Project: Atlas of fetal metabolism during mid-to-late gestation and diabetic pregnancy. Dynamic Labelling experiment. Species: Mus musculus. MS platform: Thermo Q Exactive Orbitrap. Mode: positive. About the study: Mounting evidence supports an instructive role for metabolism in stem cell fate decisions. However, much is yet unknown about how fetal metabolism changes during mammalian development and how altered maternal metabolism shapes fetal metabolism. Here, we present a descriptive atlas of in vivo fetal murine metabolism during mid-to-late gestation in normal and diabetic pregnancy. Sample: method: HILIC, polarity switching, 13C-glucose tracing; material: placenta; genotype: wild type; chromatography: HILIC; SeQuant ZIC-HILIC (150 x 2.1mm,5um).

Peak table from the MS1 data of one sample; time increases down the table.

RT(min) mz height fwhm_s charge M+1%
8.79 291.1542 7.4e4 19 1 30
8.79 275.1705 5.0e4 23 - -
8.79 261.1547 3.7e4 13 - -
8.79 297.1743 3.6e4 16 - -
8.79 289.1611 3.2e4 16 - -
8.79 756.1714 1.9e4 13 - -
8.79 212.1113 1.7e4 16 - -
8.79 364.9930 1.6e4 19 - -
8.79 303.1763 1.5e4 23 - -
8.79 325.0915 1.4e4 16 - -
8.79 273.1437 1.3e4 13 - -
8.79 277.1386 1.2e4 16 - -
8.79 347.1663 1.2e4 13 - -
8.79 230.0949 1.1e4 32 - -
8.79 294.1641 1.0e4 13 - -
8.79 143.1177 1.0e4 29 - -
8.79 187.1073 9.5e3 42 - -
8.79 245.0762 9.2e3 13 - -
8.79 198.1234 6.5e3 13 - -
8.79 153.1019 6.2e3 29 - -
8.85 343.0112 8.2e4 22 - -
8.85 527.1566 8.0e4 32 1 22
8.85 522.2015 7.4e4 26 1 20
8.85 137.0456 5.9e4 22 - -
8.85 466.0195 5.8e4 19 - -
8.85 268.1021 4.4e4 26 - -
8.85 730.2354 3.6e4 22 1 33
8.85 787.2120 2.9e4 16 1 24
8.85 349.0533 2.6e4 19 - -
8.85 490.0722 1.9e4 19 - -
8.85 295.1492 1.8e4 19 - -
8.85 244.0784 1.7e4 13 - -
8.85 205.0348 1.6e4 29 - -
8.85 543.1305 1.5e4 22 - -
8.85 559.1563 1.4e4 29 - -
8.85 85.0289 1.2e4 32 - -
8.85 405.1982 9.8e3 39 - -
8.85 161.9924 9.6e3 26 - -
8.85 375.0946 9.0e3 29 - -
8.85 163.0598 7.6e3 22 - -
8.90 646.1935 9.0e4 22 1 21
8.90 565.0820 8.5e4 19 - -
8.90 446.0451 6.4e4 19 - -
8.90 325.1118 5.4e4 32 1 16
8.90 706.1011 5.1e4 16 - -
8.90 589.0266 3.9e4 19 - -
8.90 587.0636 3.7e4 19 - -
8.90 219.1335 3.5e4 16 - -
8.90 847.1191 2.8e4 16 - -
8.90 730.0454 2.7e4 16 - -
8.90 487.1644 2.2e4 32 - -
8.90 179.9819 2.2e4 26 - -
8.90 728.0822 2.1e4 16 - -
8.90 319.1605 2.1e4 13 - -
8.90 112.1083 1.9e4 32 - -
8.90 143.0234 1.8e4 22 - -
8.90 476.0915 1.5e4 22 - -
8.90 335.1340 1.4e4 13 - -
8.90 84.0448 1.3e4 62 - -
8.90 253.0078 1.1e4 26 - -
8.90 668.1745 1.0e4 16 - -
8.90 301.1690 9.1e3 16 - -
8.90 271.1047 8.9e3 19 - -
8.90 97.0650 7.2e3 55 - -
8.90 167.1064 6.8e3 22 - -
8.95 147.1125 9.3e4 19 - -
8.95 221.0764 5.0e4 26 - -
8.95 233.1490 4.6e4 16 - -
8.95 545.9846 4.1e4 16 - -
8.95 142.0209 2.9e4 16 - -
8.95 247.1392 2.4e4 16 - -
8.95 248.0872 2.3e4 22 - -
8.95 290.1449 2.3e4 16 - -
8.95 469.1043 2.1e4 19 - -
8.95 304.1604 1.3e4 29 - -
8.95 488.0016 1.3e4 26 - -
8.95 213.1229 1.3e4 45 - -
8.95 259.1278 1.1e4 16 - -
8.95 468.0267 1.0e4 16 - -
8.95 153.1271 9.8e3 48 - -
8.95 161.1282 9.8e3 22 - -
8.95 431.0900 9.5e3 16 - -
8.95 203.0659 9.2e3 16 - -
8.95 79.0227 8.9e3 45 - -
8.95 372.0441 7.1e3 16 - -
8.95 290.1338 7.1e3 16 - -
8.95 420.3177 6.2e3 58 - -
9.00 120.9661 9.3e4 29 - -
9.00 152.0703 3.7e4 22 - -
9.00 422.9772 3.1e4 19 - -
9.00 223.0739 3.0e4 19 - -
9.00 327.0080 2.8e4 32 - -
9.00 145.0493 2.5e4 29 - -
9.00 244.0924 1.8e4 19 - -
9.00 198.0757 1.1e4 16 - -
9.00 369.0076 1.1e4 19 - -
9.00 708.2522 1.0e4 51 - -
9.06 335.0725 8.6e4 22 - -
9.06 293.0970 8.6e4 48 1 12
9.06 185.9900 4.7e4 42 - -
9.06 444.9591 2.6e4 19 - -
9.06 110.0600 2.5e4 26 - -
9.06 402.0546 1.8e4 19 - -
9.06 357.0541 1.7e4 19 - -
9.06 262.1387 1.5e4 32 - -
9.06 304.0781 9.3e3 13 - -
9.06 298.1362 8.8e3 13 - -
9.06 339.3439 6.3e3 19 - -
9.11 260.1959 5.6e4 16 - -
9.11 299.9691 2.5e4 23 - -
9.11 379.9348 1.9e4 13 - -
9.11 321.9508 1.7e4 23 - -
9.11 283.9662 1.5e4 16 - -
9.11 111.0353 8.5e3 13 - -
9.11 99.0443 7.1e3 35 - -
9.16 176.9612 4.2e4 59 - -
9.16 256.9269 2.7e4 16 - -
9.16 401.9167 2.6e4 19 - -
9.16 104.0916 2.3e4 13 - -
9.16 104.0986 2.3e4 16 - -
9.16 336.8927 1.4e4 13 - -
9.16 105.0741 9.7e3 222 - -
9.16 424.0364 9.0e3 16 - -
9.16 423.8983 7.6e3 13 - -
9.16 254.9378 6.7e3 29 - -
9.22 175.0822 7.6e4 13 - -
9.22 283.0180 7.5e4 19 1 15
9.22 109.0285 5.5e4 23 - -
9.22 148.0964 2.5e4 19 - -
9.22 588.0843 2.1e4 13 - -
9.22 286.0279 1.8e4 16 - -
9.22 380.8566 1.8e4 19 - -
9.22 278.9089 1.8e4 19 - -
9.22 246.0358 1.7e4 23 - -
9.22 289.0380 1.6e4 23 - -
9.22 205.0814 1.6e4 16 - -
9.22 426.1601 1.5e4 29 - -
9.22 282.0997 1.4e4 29 - -
9.22 148.1136 1.4e4 13 - -
9.22 115.0485 1.4e4 19 - -
9.22 112.0384 1.3e4 19 - -
9.22 389.1305 1.2e4 19 - -
9.22 271.0680 9.1e3 16 - -
9.22 218.1099 8.2e3 72 - -
9.22 462.1444 7.2e3 48 - -
9.27 562.1530 7.1e4 19 1 22
9.27 346.0399 4.9e4 19 - -
9.27 631.1474 4.3e4 16 - -
9.27 104.0956 2.5e4 13 - -
9.27 584.1343 2.0e4 13 - -
9.27 482.1962 1.9e4 16 - -
9.27 469.0479 1.7e4 13 - -
9.27 653.1287 1.6e4 13 - -
9.27 314.0317 1.4e4 16 - -
9.27 300.8907 1.2e4 16 - -
9.27 262.9061 1.1e4 67 - -
9.27 245.0323 9.0e3 22 - -
9.27 182.0841 8.9e3 22 - -
9.27 127.0864 7.2e3 26 - -
9.27 103.9559 7.0e3 55 - -
9.33 313.0285 3.7e4 16 - -
9.33 285.1200 2.0e4 43 - -
9.33 808.2449 1.7e4 23 - -
9.33 249.0458 1.2e4 22 - -
9.33 676.1929 1.0e4 53 - -
9.33 89.0794 5.3e3 26 - -
9.38 343.1907 8.9e4 16 - -
9.38 219.0048 7.9e4 20 - -
9.38 178.1335 6.3e4 26 1 17
9.38 273.0360 3.9e4 23 1 29
9.38 649.0199 3.9e4 23 - -
9.38 237.0150 2.6e4 20 - -
9.38 340.1810 2.4e4 13 - -
9.38 222.0149 2.0e4 20 - -
9.38 798.6810 1.9e4 20 - -
9.38 140.9945 1.4e4 16 - -
9.38 671.0010 1.3e4 20 - -
9.38 223.0183 1.2e4 16 - -
9.38 240.0252 8.4e3 13 - -
9.38 765.2025 8.0e3 20 - -
9.38 879.0494 7.3e3 16 - -
9.38 276.0464 7.0e3 13 - -
9.38 329.0037 5.6e3 35 - -
9.43 315.1849 6.4e4 20 - -
9.43 291.1543 4.7e4 20 - -
9.43 191.0659 4.0e4 19 - -
9.43 220.0081 3.0e4 20 - -
9.43 297.1743 3.0e4 16 - -
9.43 265.1109 2.6e4 23 - -
9.43 227.1149 2.2e4 13 - -
9.43 122.0712 2.0e4 23 - -
9.43 189.1342 1.9e4 33 - -
9.43 221.0113 1.8e4 16 - -
9.43 312.1749 1.8e4 13 - -
9.43 444.2691 1.7e4 20 - -
9.43 545.9578 1.2e4 13 - -
9.43 139.0387 1.1e4 16 - -
9.43 301.1687 1.1e4 13 - -
9.43 300.1910 9.2e3 16 - -
9.43 314.1805 8.0e3 13 - -
